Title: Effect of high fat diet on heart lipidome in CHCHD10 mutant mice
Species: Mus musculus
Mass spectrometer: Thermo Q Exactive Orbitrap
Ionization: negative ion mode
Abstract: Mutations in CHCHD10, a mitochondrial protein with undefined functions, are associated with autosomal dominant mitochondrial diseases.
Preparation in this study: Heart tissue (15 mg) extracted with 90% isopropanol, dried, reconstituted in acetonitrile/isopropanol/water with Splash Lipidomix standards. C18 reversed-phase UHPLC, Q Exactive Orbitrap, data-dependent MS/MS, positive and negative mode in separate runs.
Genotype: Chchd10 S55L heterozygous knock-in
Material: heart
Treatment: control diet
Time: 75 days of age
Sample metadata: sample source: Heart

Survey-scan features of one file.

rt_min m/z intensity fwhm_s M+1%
14.45 814.5146 6.2e4 8 -
14.45 473.2817 5.8e4 19 -
14.45 254.0147 5.0e4 7 -
14.47 941.4925 2.5e5 13 -
14.47 1013.4924 2.3e5 13 57
14.47 634.8812 8.8e4 32 -
14.47 985.4585 7.4e4 16 57
14.47 1103.4693 6.2e4 14 -
14.47 1029.4647 4.4e4 13 82
14.49 1019.5089 4.6e5 15 63
14.49 983.4608 8.8e4 15 -
14.49 1050.4392 8.1e4 13 87
14.49 650.9490 7.5e4 41 -
14.49 1104.4820 7.1e4 18 -
14.49 947.5036 6.4e4 8 -
14.49 1024.4620 6.3e4 9 82
14.49 984.4837 5.9e4 13 -
14.49 982.4531 5.6e4 13 -
14.51 1088.5022 1.0e5 12 -
14.51 220.8857 9.2e4 13 -
14.51 1003.4963 8.9e4 15 52
14.51 248.9216 8.3e4 23 -
14.51 1197.7475 7.2e4 14 84
14.51 916.5325 5.7e4 15 -
14.51 1155.4820 5.3e4 11 82
14.51 602.8911 5.2e4 8 -
14.53 968.5114 5.9e5 15 56
14.53 848.5446 5.3e5 15 44
14.53 768.4972 1.9e5 15 60
14.53 1036.4974 1.6e5 15 49
14.53 967.4952 1.6e5 14 -
14.53 1081.4805 1.2e5 13 61
14.53 1028.4637 6.3e4 13 -
14.53 813.5394 5.8e4 9 -
14.53 844.4544 5.5e4 9 -
14.53 823.4887 4.8e4 11 -
14.53 890.5233 4.5e4 8 -
14.55 828.4799 5.2e5 13 50
14.55 1271.7469 2.3e5 14 78
14.55 818.4508 6.6e4 13 45
